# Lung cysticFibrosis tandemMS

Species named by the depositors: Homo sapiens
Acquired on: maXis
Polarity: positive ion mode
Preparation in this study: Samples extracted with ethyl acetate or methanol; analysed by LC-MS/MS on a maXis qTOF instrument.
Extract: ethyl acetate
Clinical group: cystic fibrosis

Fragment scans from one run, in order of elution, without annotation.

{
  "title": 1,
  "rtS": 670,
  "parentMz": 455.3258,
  "data": [[141.135, 4313], [227.201, 2812], [240.161, 3500], [252.880, 5061], [255.935, 2937], [259.083, 2563], [267.271, 3064], [303.101, 3126], [319.883, 3500], [320.998, 3250], [323.333, 2750], [331.976, 3562], [371.215, 2812], [386.209, 2688], [386.988, 2875], [399.263, 2688], [408.848, 3250], [410.471, 2625], [413.265, 2812], [419.750, 2999], [420.250, 2999], [425.524, 3562], [450.677, 2875], [452.816, 3126], [453.207, 9999], [453.281, 3250], [453.336, 3688], [453.765, 4063]]
}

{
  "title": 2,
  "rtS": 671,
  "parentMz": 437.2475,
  "data": [[129.991, 9999], [142.939, 8439], [149.027, 8439], [162.994, 8281], [169.002, 6564], [195.076, 7970], [205.065, 6252], [207.952, 6252], [221.815, 6721], [226.964, 9534], [227.204, 6875], [256.308, 8754], [259.747, 6252], [298.856, 9841], [301.002, 9061], [318.696, 7344], [353.153, 8128], [359.873, 6564], [362.183, 9692], [371.177, 6252], [388.857, 7501], [395.262, 7032], [408.008, 7032], [429.024, 6095], [434.283, 6721], [434.771, 8439], [435.290, 7032], [435.667, 7812]]
}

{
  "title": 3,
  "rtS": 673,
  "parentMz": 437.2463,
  "data": [[98.987, 7399], [129.988, 5063], [149.022, 5715], [168.816, 6884], [186.081, 6624], [216.920, 5715], [226.949, 5193], [229.031, 5715], [234.778, 5063], [273.206, 6102], [279.187, 7272], [300.978, 7272], [302.772, 6233], [313.133, 5193], [335.337, 7145], [337.135, 6233], [348.320, 5845], [355.223, 5972], [357.149, 6493], [360.197, 6884], [364.010, 7920], [371.169, 5063], [393.321, 6363], [429.963, 5715], [434.343, 6102], [435.215, 9999], [435.298, 7011], [435.393, 6493]]
}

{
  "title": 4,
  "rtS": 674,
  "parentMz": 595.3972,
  "data": [[120.988, 5399], [158.968, 6299], [170.058, 6399], [183.103, 6199], [226.950, 9499], [236.050, 5499], [243.949, 5499], [255.929, 5099], [265.978, 5299], [311.302, 5299], [325.062, 6999], [333.169, 4900], [333.969, 5099], [368.288, 5499], [391.902, 9999], [401.930, 7599], [418.152, 5000], [470.257, 5699], [472.443, 5499], [488.789, 5599], [509.269, 5199], [525.290, 7399], [526.300, 9099], [529.299, 4900], [545.384, 7099], [593.314, 5099], [593.397, 5000], [593.547, 5599]]
}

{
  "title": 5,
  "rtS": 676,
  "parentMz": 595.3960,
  "data": [[129.989, 4172], [173.073, 4433], [186.092, 3826], [226.954, 7131], [230.930, 4260], [255.073, 4087], [255.935, 5997], [256.916, 4608], [271.181, 4433], [283.261, 4260], [285.035, 4172], [303.137, 4172], [327.121, 4781], [379.913, 5391], [422.881, 3911], [456.830, 3911], [467.178, 4260], [510.282, 5391], [511.190, 4087], [521.143, 5042], [525.106, 4260], [525.295, 9999], [526.288, 5827], [527.256, 4172], [553.382, 4608], [558.824, 5651], [593.367, 7913], [593.484, 3911]]
}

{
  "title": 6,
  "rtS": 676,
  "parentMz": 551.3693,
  "data": [[158.960, 4698], [209.041, 4698], [216.059, 5997], [243.139, 7097], [244.124, 4698], [268.968, 5397], [282.889, 5897], [283.288, 5000], [287.816, 6099], [294.941, 5599], [295.084, 5599], [385.268, 6497], [463.050, 4897], [465.283, 5198], [478.764, 7097], [481.264, 8594], [482.268, 7700], [485.290, 4897], [503.238, 9999], [509.968, 5500], [517.059, 6298], [518.340, 5298], [537.003, 5000], [548.572, 5099], [549.211, 5298], [549.346, 5198], [549.420, 4897], [549.467, 6199]]
}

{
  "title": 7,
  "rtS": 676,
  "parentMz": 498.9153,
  "data": [[97.067, 619], [158.962, 2785], [226.951, 9999], [228.952, 712], [261.175, 789], [294.933, 774], [362.924, 3034], [365.279, 696], [374.115, 820], [375.355, 898], [377.107, 1083], [389.104, 959], [394.771, 727], [399.239, 743], [403.176, 681], [430.904, 635], [438.241, 727], [442.286, 696], [455.313, 1532], [456.314, 1378], [457.383, 727], [458.971, 1037], [463.280, 898], [483.442, 727], [496.282, 650], [497.212, 759], [497.251, 727], [497.326, 1687]]
}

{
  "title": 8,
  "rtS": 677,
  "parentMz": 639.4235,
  "data": [[129.092, 6202], [160.978, 5696], [186.084, 6835], [230.104, 5947], [247.204, 7722], [283.265, 6958], [303.136, 6835], [362.918, 6456], [363.953, 8351], [373.965, 5569], [381.081, 6074], [388.810, 5947], [389.280, 6074], [401.927, 6329], [430.902, 9242], [432.823, 6456], [432.914, 5947], [434.683, 6074], [441.211, 5569], [468.193, 5569], [504.225, 7213], [569.313, 9745], [588.518, 6329], [594.289, 6074], [604.127, 5696], [635.682, 6202], [637.355, 6835], [637.401, 9999]]
}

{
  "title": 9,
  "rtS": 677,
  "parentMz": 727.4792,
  "data": [[184.075, 4105], [186.120, 5624], [226.952, 9999], [227.972, 4105], [265.963, 4285], [283.191, 4285], [294.939, 4285], [325.214, 4105], [338.276, 4285], [383.310, 5000], [391.911, 4550], [392.049, 4640], [430.946, 4375], [433.925, 4730], [451.856, 4105], [453.858, 4640], [517.141, 4015], [568.398, 4195], [599.271, 4375], [606.456, 4285], [658.010, 4375], [685.435, 4640], [686.429, 4105], [686.471, 4105], [695.135, 4730], [706.882, 5890], [723.486, 5000], [724.482, 4464]]
}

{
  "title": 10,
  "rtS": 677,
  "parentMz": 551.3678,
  "data": [[103.038, 2053], [142.060, 2096], [158.960, 2053], [226.955, 1922], [243.934, 1878], [265.967, 2445], [287.146, 2839], [298.337, 2794], [308.095, 2096], [312.159, 2927], [329.234, 2096], [335.159, 2271], [379.917, 2271], [438.470, 2621], [455.878, 1922], [457.404, 1922], [465.288, 2010], [480.891, 2010], [480.987, 3232], [481.263, 9999], [482.267, 3887], [509.366, 1878], [531.463, 2751], [548.321, 2053], [548.484, 2271], [549.213, 4192], [549.294, 2664], [549.360, 2445]]
}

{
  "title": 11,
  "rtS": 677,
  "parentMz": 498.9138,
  "data": [[121.006, 964], [142.063, 677], [158.964, 2379], [216.923, 723], [226.951, 9999], [228.961, 1416], [231.970, 828], [254.280, 813], [279.979, 783], [283.171, 693], [294.938, 1130], [296.940, 708], [299.974, 708], [305.127, 723], [362.930, 693], [372.178, 828], [374.688, 798], [413.317, 903], [426.185, 783], [430.907, 1189], [455.318, 873], [457.276, 783], [458.933, 677], [463.288, 889], [463.779, 1371], [479.466, 798], [496.291, 708], [497.305, 1280]]
}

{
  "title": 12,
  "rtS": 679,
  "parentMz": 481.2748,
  "data": [[130.970, 4000], [173.076, 4231], [209.037, 3384], [226.949, 3000], [229.001, 2924], [248.213, 3463], [256.958, 3923], [276.307, 2924], [283.261, 3308], [292.936, 4079], [308.186, 4231], [327.810, 3077], [363.320, 4231], [408.744, 4000], [409.195, 4463], [411.240, 4692], [416.702, 5231], [439.217, 3463], [440.999, 3692], [441.300, 8767], [442.300, 9999], [443.300, 3692], [447.435, 3847], [478.329, 3616], [479.214, 3077], [479.275, 3154], [479.369, 4692], [479.413, 4231]]
}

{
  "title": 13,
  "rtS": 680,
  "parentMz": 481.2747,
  "data": [[102.992, 5319], [206.123, 5044], [218.915, 3760], [240.143, 4768], [254.150, 6235], [265.959, 3669], [272.898, 5777], [273.059, 4951], [275.821, 3669], [331.089, 3669], [345.213, 4675], [373.665, 4862], [380.142, 4035], [395.203, 4035], [398.060, 4217], [420.145, 4951], [420.206, 4675], [431.856, 4217], [441.208, 4586], [441.302, 6786], [442.296, 9999], [451.260, 4768], [478.239, 4035], [479.250, 5959], [479.292, 8253], [479.392, 4862], [479.427, 3944], [479.540, 3851]]
}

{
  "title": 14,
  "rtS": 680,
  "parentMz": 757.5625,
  "data": [[107.901, 2961], [147.079, 2670], [158.966, 4127], [162.144, 2331], [216.923, 2331], [225.042, 2815], [226.953, 4708], [242.929, 2427], [245.101, 2476], [252.972, 2331], [258.079, 2525], [341.015, 2427], [352.944, 2525], [420.909, 2719], [485.891, 2476], [489.873, 2768], [490.868, 2961], [503.105, 2378], [520.949, 2331], [557.359, 2621], [574.982, 2427], [638.957, 2670], [713.334, 2378], [718.951, 2476], [754.578, 2670], [755.454, 9999], [755.568, 2670], [755.622, 2621]]
}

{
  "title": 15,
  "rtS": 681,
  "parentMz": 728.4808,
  "data": [[184.071, 4048], [199.053, 4048], [204.146, 4544], [226.950, 8095], [227.957, 4958], [265.972, 4628], [270.979, 4214], [311.218, 4461], [320.863, 6775], [407.093, 4048], [430.923, 4048], [450.306, 4958], [463.249, 3964], [469.245, 4048], [481.254, 5204], [519.955, 5618], [525.919, 4378], [586.512, 4874], [591.500, 4544], [606.217, 4544], [659.594, 3964], [661.542, 6691], [663.430, 4048], [705.487, 4378], [709.138, 4708], [724.432, 4298], [724.558, 9999], [726.138, 5535]]
}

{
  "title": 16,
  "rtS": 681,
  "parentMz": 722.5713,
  "data": [[121.065, 3866], [122.098, 2762], [138.854, 2706], [139.077, 3866], [163.147, 2818], [173.082, 3038], [200.943, 2928], [226.952, 8841], [227.954, 3812], [242.167, 2762], [296.944, 3370], [333.958, 2872], [362.930, 5080], [402.777, 2928], [430.911, 9999], [437.780, 2818], [447.901, 8231], [450.884, 3646], [516.897, 2872], [542.493, 3646], [557.993, 2982], [560.510, 3866], [566.887, 2762], [586.681, 2762], [685.420, 2818], [719.383, 3480], [719.485, 4753], [720.717, 2928]]
}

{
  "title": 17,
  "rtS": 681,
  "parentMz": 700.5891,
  "data": [[158.964, 2107], [174.051, 615], [206.180, 740], [226.950, 4628], [229.206, 626], [252.268, 2220], [256.268, 751], [264.270, 9999], [265.270, 2658], [266.282, 1105], [277.287, 615], [282.276, 2220], [290.940, 657], [294.938, 824], [362.928, 1763], [398.937, 677], [430.913, 3012], [439.868, 667], [498.898, 834], [520.509, 3471], [521.512, 1731], [566.894, 1064], [592.502, 636], [682.562, 6508], [683.560, 4284], [684.573, 814], [697.378, 677], [697.443, 771]]
}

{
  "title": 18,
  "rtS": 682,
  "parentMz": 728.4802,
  "data": [[122.096, 2747], [134.899, 3517], [226.952, 9999], [265.964, 2912], [304.936, 2747], [312.188, 2691], [321.251, 3682], [351.063, 3077], [362.924, 3131], [392.944, 2637], [459.919, 3131], [522.899, 3844], [551.840, 2966], [569.334, 3131], [590.354, 2912], [593.544, 3022], [611.401, 3022], [614.746, 3022], [623.900, 2801], [630.097, 2691], [657.439, 2856], [658.383, 3296], [661.414, 3240], [683.614, 2747], [710.606, 2747], [724.567, 5274], [725.190, 2912], [725.570, 4174]]
}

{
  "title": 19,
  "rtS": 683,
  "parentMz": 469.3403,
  "data": [[129.985, 1527], [139.145, 1308], [155.144, 1401], [172.115, 1433], [184.890, 1339], [226.951, 3957], [238.054, 1682], [245.098, 1776], [252.978, 2088], [257.096, 1339], [265.962, 9999], [266.972, 1900], [281.039, 1153], [315.174, 1370], [329.173, 1184], [329.725, 1184], [333.962, 3083], [336.924, 1527], [386.765, 1277], [403.224, 1184], [426.296, 1090], [433.196, 1153], [454.461, 1339], [467.037, 1339], [467.103, 5982], [467.251, 1246], [467.262, 1090], [467.794, 1682]]
}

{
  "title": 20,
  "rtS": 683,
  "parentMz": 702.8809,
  "data": [[158.966, 2649], [191.136, 1041], [226.869, 857], [226.951, 9999], [227.965, 1853], [228.953, 888], [234.964, 827], [252.268, 1363], [264.268, 4978], [265.271, 812], [265.958, 873], [266.267, 857], [271.070, 1164], [282.279, 812], [362.925, 1532], [389.195, 888], [430.915, 4809], [432.924, 1194], [434.941, 1133], [441.517, 1072], [486.892, 812], [498.910, 1532], [520.509, 4179], [521.502, 1286], [538.504, 842], [566.918, 1133], [671.465, 1041], [682.561, 2267]]
}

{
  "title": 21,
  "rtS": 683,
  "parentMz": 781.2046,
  "data": [[122.092, 5392], [174.940, 7565], [187.885, 4262], [223.064, 8262], [226.957, 9999], [243.947, 4437], [265.969, 8350], [292.973, 5305], [297.088, 4781], [357.071, 4869], [409.352, 5741], [430.910, 4349], [439.188, 4956], [445.117, 4694], [446.121, 6609], [459.155, 6522], [459.902, 4869], [469.922, 4262], [498.910, 4349], [558.858, 4262], [575.837, 4956], [579.911, 4607], [643.587, 4524], [713.250, 5130], [713.749, 5130], [778.499, 5218], [779.148, 8873], [779.487, 6435]]
}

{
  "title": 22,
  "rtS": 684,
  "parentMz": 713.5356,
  "data": [[98.857, 2230], [129.996, 2345], [184.073, 2307], [204.035, 2038], [209.042, 2077], [213.218, 1730], [226.956, 4690], [227.126, 1730], [227.195, 2307], [247.130, 1730], [247.205, 2000], [294.938, 1770], [308.969, 1922], [343.234, 1845], [344.725, 1962], [353.258, 1730], [362.922, 1885], [401.945, 1922], [465.391, 1962], [487.313, 2460], [499.372, 2077], [579.861, 2230], [582.866, 2422], [680.298, 2000], [694.040, 2385], [711.429, 9999], [711.574, 2615], [711.948, 1845]]
}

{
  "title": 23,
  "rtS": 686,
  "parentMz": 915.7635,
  "data": [[158.960, 437], [226.950, 452], [262.160, 312], [265.955, 463], [275.913, 270], [283.258, 281], [284.706, 317], [312.089, 250], [329.978, 234], [336.927, 244], [352.901, 317], [397.286, 302], [408.374, 234], [410.874, 322], [421.875, 255], [422.415, 234], [467.316, 270], [469.366, 9999], [469.451, 250], [469.818, 244], [470.368, 3469], [471.374, 796], [472.384, 328], [566.905, 250], [569.314, 265], [886.056, 307], [912.741, 276], [913.576, 374]]
}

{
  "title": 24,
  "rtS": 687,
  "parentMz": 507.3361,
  "data": [[160.961, 5684], [214.128, 4117], [228.261, 5882], [232.088, 4608], [259.115, 4802], [265.962, 4117], [300.992, 5194], [333.718, 5292], [382.193, 4311], [392.983, 5098], [412.275, 4117], [421.213, 5098], [422.218, 4410], [433.245, 5292], [433.729, 6175], [437.237, 9999], [438.229, 4117], [440.368, 4216], [441.296, 5490], [445.262, 4410], [464.752, 4216], [465.417, 4707], [469.345, 4707], [491.198, 5684], [504.207, 4311], [504.338, 4311], [504.379, 4707], [505.321, 9116]]
}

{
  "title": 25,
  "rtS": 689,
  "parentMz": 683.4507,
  "data": [[99.045, 6355], [165.017, 5521], [223.075, 6355], [226.953, 5207], [236.986, 5000], [258.095, 7084], [324.235, 5834], [362.940, 5000], [371.173, 5415], [403.284, 5000], [409.343, 6563], [442.336, 5622], [469.926, 5728], [470.944, 5834], [479.964, 5105], [530.844, 5313], [546.840, 5622], [551.232, 5622], [577.532, 5728], [613.333, 5622], [614.340, 6457], [666.704, 5313], [670.954, 6143], [680.317, 6355], [680.708, 5105], [680.962, 6042], [681.397, 9999], [681.598, 5622]]
}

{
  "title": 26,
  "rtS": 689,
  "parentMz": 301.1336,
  "data": [[129.855, 8065], [137.096, 6933], [165.022, 6613], [172.109, 6772], [184.897, 9999], [227.081, 6613], [254.042, 8712], [265.203, 7418], [268.994, 6290], [279.051, 6772], [281.296, 5808], [283.181, 6772], [291.932, 9352], [299.117, 6290], [299.181, 6772]]
}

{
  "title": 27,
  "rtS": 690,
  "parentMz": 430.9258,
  "data": [[109.100, 562], [158.966, 3313], [165.089, 965], [173.105, 648], [177.126, 550], [187.193, 575], [201.830, 636], [205.119, 697], [214.052, 562], [221.133, 538], [226.953, 9999], [227.961, 734], [229.157, 685], [265.161, 721], [294.941, 721], [341.324, 782], [361.214, 550], [364.067, 636], [372.159, 685], [373.711, 673], [412.367, 538], [415.252, 1039], [428.268, 697], [428.315, 685], [428.346, 648], [429.187, 550], [429.317, 1650], [429.367, 1149]]
}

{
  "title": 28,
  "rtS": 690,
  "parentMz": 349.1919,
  "data": [[122.972, 5552], [130.972, 6110], [156.141, 4890], [163.948, 4666], [190.122, 4332], [192.950, 4554], [204.080, 4444], [216.920, 4111], [233.043, 4666], [279.154, 4444], [280.962, 5776], [343.839, 3889], [347.129, 9999], [347.178, 5667]]
}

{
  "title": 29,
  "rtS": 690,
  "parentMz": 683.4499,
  "data": [[117.135, 3383], [129.985, 3922], [155.143, 5381], [218.917, 3691], [221.086, 3768], [223.028, 3537], [226.951, 9999], [255.236, 4307], [271.152, 3999], [284.995, 4307], [294.931, 4384], [321.864, 3845], [325.049, 3306], [334.995, 4615], [344.861, 3614], [347.215, 3845], [391.915, 3460], [435.223, 3614], [471.860, 5153], [487.181, 3460], [493.220, 3537], [597.324, 4230], [636.821, 4153], [646.380, 3614], [651.910, 4230], [681.428, 5612], [681.538, 6304], [681.912, 4538]]
}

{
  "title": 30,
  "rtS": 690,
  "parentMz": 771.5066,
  "data": [[158.964, 3937], [217.081, 1163], [224.892, 1060], [226.951, 9999], [258.955, 1081], [265.962, 1816], [333.972, 1041], [339.294, 1000], [362.929, 2367], [363.941, 1020], [393.202, 1714], [395.210, 1060], [410.991, 1286], [422.893, 1041], [429.279, 1327], [430.915, 3796], [431.916, 1000], [446.907, 1122], [468.818, 1041], [498.901, 5266], [520.308, 1060], [566.885, 4959], [634.861, 1652], [685.370, 1958], [701.623, 1183], [702.861, 2121], [768.158, 1142], [768.539, 1673]]
}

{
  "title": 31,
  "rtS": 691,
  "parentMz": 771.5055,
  "data": [[97.106, 1526], [158.964, 3114], [158.988, 1826], [184.076, 1587], [216.926, 1526], [218.920, 1526], [226.951, 9999], [227.960, 2305], [265.962, 3025], [320.909, 1826], [327.230, 1526], [359.051, 1526], [359.270, 1647], [362.925, 2605], [397.000, 1736], [403.951, 1796], [430.917, 6499], [496.034, 1946], [498.825, 1707], [498.897, 6888], [501.922, 1497], [566.892, 2754], [634.867, 1617], [658.510, 1676], [728.359, 1707], [769.396, 2005], [769.460, 2155], [769.673, 2455]]
}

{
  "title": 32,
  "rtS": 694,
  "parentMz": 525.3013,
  "data": [[99.005, 6233], [100.087, 5451], [152.852, 6620], [196.984, 8696], [213.073, 6882], [216.920, 6233], [233.135, 6620], [255.926, 5842], [262.070, 5451], [265.959, 6491], [282.960, 7011], [305.680, 5713], [311.207, 7531], [320.866, 8181], [341.181, 7918], [381.326, 5713], [418.446, 7398], [424.962, 5584], [439.158, 8181], [459.283, 9999], [466.306, 8047], [483.382, 5842], [491.794, 7660], [505.486, 6100], [507.465, 5713], [522.225, 6362], [522.552, 5842], [522.780, 6749]]
}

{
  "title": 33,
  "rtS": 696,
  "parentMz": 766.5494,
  "data": [[97.937, 1775], [122.105, 1666], [133.861, 1848], [136.108, 1703], [141.999, 2029], [158.967, 3803], [226.952, 9999], [227.960, 1666], [265.957, 2610], [281.052, 1992], [291.235, 3733], [335.253, 1920], [371.215, 2102], [430.922, 4167], [471.570, 2391], [496.916, 1883], [498.902, 2391], [530.468, 1703], [566.884, 2536], [599.340, 2282], [613.345, 1992], [634.918, 1883], [635.938, 1775], [687.280, 2137], [698.655, 2680], [702.880, 1739], [748.333, 2174], [763.198, 2861]]
}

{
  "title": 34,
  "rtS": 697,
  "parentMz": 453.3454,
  "data": [[113.887, 491], [121.078, 426], [184.887, 336], [187.037, 9999], [188.040, 1645], [189.047, 565], [199.052, 336], [205.049, 835], [206.786, 360], [233.992, 442], [250.960, 352], [287.695, 393], [307.952, 336], [315.006, 360], [315.953, 401], [349.941, 376], [368.090, 434], [372.823, 483], [382.302, 442], [383.462, 507], [405.456, 360], [408.217, 393], [409.138, 516], [411.336, 548], [450.964, 385], [451.370, 393]]
}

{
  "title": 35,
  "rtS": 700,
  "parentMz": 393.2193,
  "data": [[141.142, 4352], [149.021, 7643], [158.970, 5528], [168.922, 5763], [188.928, 4588], [197.976, 4588], [218.876, 5644], [226.952, 4821], [256.957, 4821], [257.073, 9999], [262.327, 5056], [325.016, 5176], [327.042, 4233], [354.212, 5528], [361.967, 4940], [390.188, 5528], [391.166, 4940], [391.316, 6706]]
}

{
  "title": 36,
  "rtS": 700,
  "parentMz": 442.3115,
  "data": [[218.202, 6744], [218.961, 5814], [219.203, 6396], [231.089, 4885], [236.978, 4070], [245.029, 6162], [256.999, 4418], [260.131, 5348], [271.149, 5114], [273.164, 6396], [275.114, 4651], [277.293, 4651], [306.898, 4418], [319.228, 4885], [336.945, 5348], [351.692, 6744], [371.242, 5581], [378.089, 6048], [385.361, 5233], [399.239, 4070], [410.338, 5348], [439.137, 4885], [439.237, 8951], [440.209, 9999], [440.259, 4418], [440.739, 7792]]
}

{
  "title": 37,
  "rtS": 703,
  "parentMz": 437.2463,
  "data": [[129.076, 8163], [187.057, 7834], [264.077, 9663], [307.251, 7497], [324.006, 8668], [334.416, 7834], [352.223, 8500], [370.216, 6996], [371.116, 7329], [376.211, 7329], [393.303, 7497], [394.199, 7666], [399.283, 8500], [402.757, 7666], [417.254, 7165], [434.294, 7666], [434.659, 5833], [435.217, 8668], [435.255, 9999], [435.312, 6996]]
}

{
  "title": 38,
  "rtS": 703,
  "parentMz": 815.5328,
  "data": [[190.902, 4561], [209.041, 5434], [226.954, 9999], [255.001, 5534], [255.163, 5045], [264.096, 5146], [265.962, 4661], [269.242, 5923], [301.869, 6311], [353.060, 5045], [362.922, 4465], [387.227, 4661], [455.315, 5630], [475.354, 5534], [498.905, 7376], [504.368, 4853], [538.924, 4949], [570.625, 4465], [577.757, 4757], [578.891, 5534], [581.243, 4853], [639.973, 5338], [651.804, 5630], [673.869, 5534], [743.633, 4661], [787.908, 4561], [811.549, 7472], [813.529, 7961]]
}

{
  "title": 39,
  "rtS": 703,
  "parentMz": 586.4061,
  "data": [[108.081, 1661], [127.038, 839], [157.018, 2800], [158.019, 1409], [159.012, 823], [177.167, 759], [178.989, 870], [204.076, 902], [226.954, 1518], [242.928, 791], [244.995, 1092], [279.204, 759], [283.265, 759], [311.984, 791], [355.002, 854], [418.922, 823], [421.173, 886], [440.322, 728], [446.884, 981], [447.894, 728], [452.359, 9999], [453.365, 3132], [542.431, 743], [551.339, 743], [556.358, 823], [583.034, 728], [584.335, 2942], [584.448, 823]]
}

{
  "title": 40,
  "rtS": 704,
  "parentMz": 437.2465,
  "data": [[149.030, 9999], [236.914, 5469], [242.926, 5938], [254.128, 9686], [256.923, 7346], [282.984, 7190], [293.102, 7659], [311.264, 5625], [320.855, 5782], [329.100, 8128], [344.189, 5469], [347.137, 5782], [349.192, 6720], [357.240, 6407], [363.191, 7502], [369.164, 9380], [371.167, 9686], [392.132, 6877], [419.476, 7033], [435.169, 5782], [435.215, 5938], [435.282, 7502]]
}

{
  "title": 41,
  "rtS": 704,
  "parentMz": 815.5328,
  "data": [[133.082, 4139], [135.003, 4609], [189.052, 4139], [217.929, 3514], [226.953, 9999], [229.046, 4843], [231.092, 3671], [265.962, 3828], [301.178, 3982], [313.102, 4062], [319.222, 5076], [336.836, 3905], [336.928, 3514], [341.261, 4219], [365.081, 4686], [379.204, 3748], [430.908, 3671], [455.318, 3982], [456.282, 4529], [603.702, 4763], [616.809, 3748], [626.875, 3514], [676.899, 4452], [700.175, 3514], [749.684, 3828], [767.685, 3514], [812.489, 3982], [812.585, 3591]]
}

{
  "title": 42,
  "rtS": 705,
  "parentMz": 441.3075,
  "data": [[133.087, 2195], [217.096, 2292], [265.003, 2487], [272.120, 2098], [275.111, 2195], [276.115, 3024], [291.232, 2244], [295.184, 2439], [305.166, 2244], [306.101, 2195], [309.186, 2146], [315.112, 2098], [316.109, 2878], [351.369, 2537], [371.224, 2244], [383.166, 2340], [385.339, 2244], [396.307, 2731], [398.298, 2146], [398.342, 2585], [411.258, 3463], [435.078, 2633], [436.827, 3317], [438.243, 9999], [438.338, 2340], [439.233, 2244], [439.244, 3463], [439.393, 2098]]
}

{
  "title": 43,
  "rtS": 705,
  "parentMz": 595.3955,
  "data": [[129.986, 5528], [155.069, 5174], [170.082, 5881], [171.066, 5765], [173.079, 6472], [190.137, 4704], [210.999, 5174], [217.102, 7412], [226.952, 9999], [227.957, 5998], [258.095, 5058], [265.956, 5881], [306.798, 5648], [321.958, 5411], [331.161, 5295], [332.165, 6705], [362.937, 5881], [455.305, 5174], [485.883, 5295], [523.281, 5295], [525.286, 5058], [526.297, 7175], [526.338, 5528], [563.841, 4941], [566.873, 5998], [591.737, 5648], [592.376, 5648], [593.437, 6472]]
}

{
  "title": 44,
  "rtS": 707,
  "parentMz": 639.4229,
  "data": [[158.963, 8670], [172.115, 4693], [208.087, 5613], [226.957, 5408], [243.121, 5511], [261.127, 5204], [275.038, 4897], [283.255, 5000], [309.193, 6323], [336.928, 5000], [366.371, 5915], [371.177, 5306], [445.161, 5102], [473.309, 5306], [487.919, 4591], [489.934, 5915], [569.306, 7857], [570.236, 5715], [592.294, 6221], [593.597, 4897], [618.975, 5000], [625.625, 4591], [633.417, 5000], [637.264, 5306], [637.314, 6528], [637.354, 9999], [637.406, 5408], [637.650, 5817]]
}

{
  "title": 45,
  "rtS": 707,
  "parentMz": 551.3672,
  "data": [[122.107, 6152], [145.961, 5672], [156.082, 5672], [169.012, 5384], [173.134, 5384], [200.098, 4612], [226.948, 4516], [230.113, 4420], [274.049, 5960], [296.337, 4612], [298.351, 4807], [326.072, 5768], [331.233, 5384], [344.873, 5288], [365.142, 5288], [367.259, 4903], [409.303, 5000], [418.959, 4612], [425.217, 5288], [448.441, 4420], [450.280, 4516], [467.174, 5096], [481.263, 9999], [482.272, 5000], [485.247, 4903], [485.299, 4324], [549.395, 5480], [549.566, 4807]]
}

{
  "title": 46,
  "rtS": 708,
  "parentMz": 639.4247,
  "data": [[158.966, 2972], [170.077, 3026], [183.097, 2864], [226.951, 4484], [230.116, 2593], [231.897, 2810], [232.885, 2647], [274.141, 2647], [283.264, 5673], [298.997, 2972], [317.160, 2647], [327.104, 2864], [337.121, 2755], [362.925, 4376], [363.919, 2755], [367.110, 2539], [369.925, 2593], [371.886, 2918], [463.170, 2972], [473.512, 2972], [554.307, 2539], [569.322, 9999], [570.312, 3674], [606.892, 2810], [619.420, 2864], [635.406, 2647], [636.665, 2755], [637.504, 2701]]
}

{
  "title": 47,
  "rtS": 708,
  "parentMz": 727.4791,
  "data": [[165.009, 6020], [165.091, 5920], [170.069, 4757], [200.103, 4853], [215.090, 4465], [226.954, 9999], [255.935, 4952], [270.986, 6696], [298.247, 4853], [347.882, 4369], [362.933, 4465], [365.902, 4563], [434.886, 4369], [451.424, 4757], [453.884, 4563], [457.217, 6308], [499.780, 5047], [546.561, 4563], [590.894, 5047], [642.357, 5436], [657.364, 7085], [657.479, 5244], [661.546, 4563], [686.436, 4853], [725.349, 4465], [725.416, 5532], [725.505, 5340], [725.546, 4465]]
}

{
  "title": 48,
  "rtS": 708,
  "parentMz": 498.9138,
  "data": [[158.966, 1637], [160.943, 579], [201.810, 727], [215.957, 859], [226.951, 9999], [227.950, 2776], [257.970, 744], [286.997, 777], [294.936, 1455], [305.245, 793], [321.904, 644], [325.135, 677], [327.143, 579], [352.234, 710], [362.932, 1784], [363.934, 677], [408.217, 793], [425.343, 710], [430.909, 1388], [456.318, 859], [457.332, 694], [458.941, 710], [463.269, 975], [464.258, 694], [495.400, 595], [496.280, 909], [496.417, 628], [497.254, 1008]]
}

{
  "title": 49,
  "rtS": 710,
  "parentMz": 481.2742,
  "data": [[122.105, 2867], [157.085, 2500], [161.097, 3477], [165.091, 3050], [209.035, 2378], [234.107, 2683], [262.137, 2378], [327.068, 3477], [347.018, 2439], [347.052, 2378], [349.071, 3110], [352.137, 3598], [354.890, 2867], [355.103, 3414], [374.011, 2867], [385.252, 2196], [410.100, 2318], [415.241, 3294], [441.295, 9999], [442.296, 4148], [451.433, 3902], [462.438, 2256], [476.912, 2378], [478.247, 2623], [478.334, 2561], [478.403, 2561], [479.236, 2378], [479.343, 3171]]
}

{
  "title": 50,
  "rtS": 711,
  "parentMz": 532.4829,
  "data": [[122.094, 3669], [156.988, 3255], [158.983, 3907], [220.138, 2603], [226.952, 3847], [226.988, 2841], [228.953, 2663], [258.101, 3195], [309.182, 3195], [320.162, 3611], [325.193, 3077], [325.968, 3019], [331.976, 3195], [358.008, 3491], [398.476, 4261], [439.246, 2841], [450.166, 3137], [460.473, 3137], [465.121, 3373], [465.220, 2899], [472.976, 3847], [489.890, 2781], [497.307, 2724], [512.983, 2663], [529.313, 9999], [529.410, 2663], [530.324, 3907], [530.757, 3137]]
}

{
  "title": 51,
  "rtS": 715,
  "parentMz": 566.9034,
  "data": [[141.163, 859], [158.965, 4025], [199.092, 731], [200.062, 831], [226.952, 5458], [227.954, 745], [266.972, 774], [287.146, 745], [292.953, 731], [294.942, 2120], [325.082, 802], [326.015, 788], [339.218, 716], [349.194, 759], [359.093, 888], [362.926, 9999], [363.935, 1446], [364.935, 759], [430.916, 5126], [431.265, 774], [433.863, 774], [467.342, 1304], [498.898, 1332], [529.306, 788], [563.413, 831], [563.869, 731], [564.627, 888], [565.372, 917]]
}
